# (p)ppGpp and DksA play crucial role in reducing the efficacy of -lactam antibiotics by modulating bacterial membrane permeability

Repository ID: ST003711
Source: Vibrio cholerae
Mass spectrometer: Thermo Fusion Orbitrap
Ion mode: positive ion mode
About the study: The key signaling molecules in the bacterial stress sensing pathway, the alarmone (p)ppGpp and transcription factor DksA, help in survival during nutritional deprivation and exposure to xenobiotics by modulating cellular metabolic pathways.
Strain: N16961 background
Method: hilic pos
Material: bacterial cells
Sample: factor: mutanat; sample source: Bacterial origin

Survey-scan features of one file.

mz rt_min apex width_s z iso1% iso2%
231.1704 2.87 6.3e4 11 - - -
173.0921 2.87 2.0e4 42 - - -
128.0707 2.87 7.0e3 78 - - -
740.9849 2.87 5.5e3 7 - - -
199.2057 2.87 5.2e3 19 - - -
115.9575 2.87 4.3e3 11 - - -
259.1289 2.90 6.4e4 7 - - -
302.2075 2.90 3.0e4 7 - - -
164.0568 2.90 2.9e4 9 - - -
572.9900 2.90 2.1e4 9 - - -
456.1251 2.90 1.5e4 7 - - -
574.9868 2.90 1.4e4 11 - - -
269.1009 2.90 1.4e4 14 - - -
187.1077 2.90 8.9e3 14 - - -
282.2792 2.90 5.4e3 41 - - -
146.0813 2.90 5.0e3 23 - - -
266.0885 2.90 5.0e3 19 - - -
377.1456 2.93 6.5e4 21 1 21 -
760.9172 2.93 2.9e4 12 - - -
126.0663 2.93 2.4e4 11 - - -
738.9518 2.93 2.2e4 11 - - -
740.9489 2.93 1.7e4 11 - - -
246.2065 2.93 1.7e4 7 - - -
742.9463 2.93 1.3e4 7 - - -
734.9578 2.93 1.0e4 9 - - -
379.9091 2.93 8.8e3 7 - - -
372.2746 2.93 8.7e3 12 - - -
436.2543 2.93 8.4e3 106 - - -
170.0924 2.93 7.9e3 12 - - -
381.9062 2.93 7.4e3 14 - - -
765.8722 2.93 6.9e3 18 - - -
252.1806 2.93 6.9e3 254 - - -
342.2390 2.93 6.4e3 9 - - -
273.1673 2.93 6.3e3 32 - - -
269.2112 2.93 5.3e3 44 - - -
260.1429 2.93 5.0e3 12 - - -
773.8579 2.96 6.7e4 16 1 12 -
750.9316 2.96 4.9e4 12 - - -
779.8494 2.96 4.7e4 18 - - -
771.8610 2.96 3.6e4 18 - - -
367.2381 2.96 2.4e4 158 - - -
759.8812 2.96 2.4e4 18 - - -
761.8783 2.96 2.0e4 16 - - -
757.8839 2.96 2.0e4 18 - - -
782.8078 2.96 1.9e4 35 - - -
415.1015 2.96 1.6e4 19 - - -
736.9547 2.96 1.6e4 11 - - -
802.7761 2.96 1.6e4 32 - - -
360.1954 2.96 1.6e4 11 - - -
763.8756 2.96 1.2e4 16 - - -
221.1698 2.96 1.1e4 21 - - -
288.1919 2.96 9.8e3 25 - - -
298.1146 2.96 8.8e3 9 - - -
755.8869 2.96 8.0e3 23 - - -
786.8016 2.96 7.6e3 34 - - -
334.3034 2.96 6.8e3 192 - - -
473.2647 2.96 6.5e3 21 - - -
120.9663 2.96 6.4e3 11 - - -
144.0656 2.96 6.3e3 33 - - -
224.7933 2.96 5.6e3 11 - - -
200.0231 2.96 5.5e3 21 - - -
298.7258 2.96 5.2e3 30 - - -
744.9433 2.96 4.8e3 7 - - -
222.7960 2.96 4.7e3 11 - - -
796.7845 2.99 5.4e4 35 - - -
798.7817 2.99 4.7e4 41 - - -
794.7873 2.99 4.3e4 21 - - -
800.7788 2.99 3.3e4 32 - - -
780.8106 2.99 2.2e4 21 - - -
792.7903 2.99 2.1e4 19 - - -
781.8466 2.99 2.0e4 19 - - -
681.4837 2.99 1.6e4 138 - - -
805.7343 2.99 1.4e4 48 - - -
171.0279 2.99 1.3e4 19 - - -
790.7936 2.99 1.2e4 11 - - -
776.8163 2.99 1.1e4 18 - - -
783.8438 2.99 8.5e3 18 - - -
807.7311 2.99 8.2e3 37 - - -
189.8900 2.99 7.3e3 124 - - -
804.7733 2.99 6.9e3 32 - - -
75.0999 2.99 5.7e3 35 - - -
322.2589 2.99 5.0e3 16 - - -
187.1264 2.99 4.7e3 30 - - -
811.7232 2.99 4.6e3 14 - - -
815.7167 3.02 2.5e4 50 - - -
801.7399 3.02 2.3e4 46 - - -
821.7083 3.02 2.0e4 46 - - -
778.8136 3.02 1.9e4 32 - - -
332.2181 3.02 1.4e4 16 - - -
813.7196 3.02 1.4e4 41 - - -
784.8047 3.02 1.2e4 34 - - -
252.1887 3.02 1.2e4 234 - - -
155.0540 3.02 1.0e4 9 - - -
448.2543 3.02 8.1e3 140 - - -
112.0644 3.02 6.5e3 18 - - -
273.1809 3.02 6.5e3 7 - - -
783.7687 3.02 5.7e3 30 - - -
785.7659 3.02 5.6e3 51 - - -
263.2492 3.02 5.4e3 12 - - -
176.0376 3.02 5.1e3 9 - - -
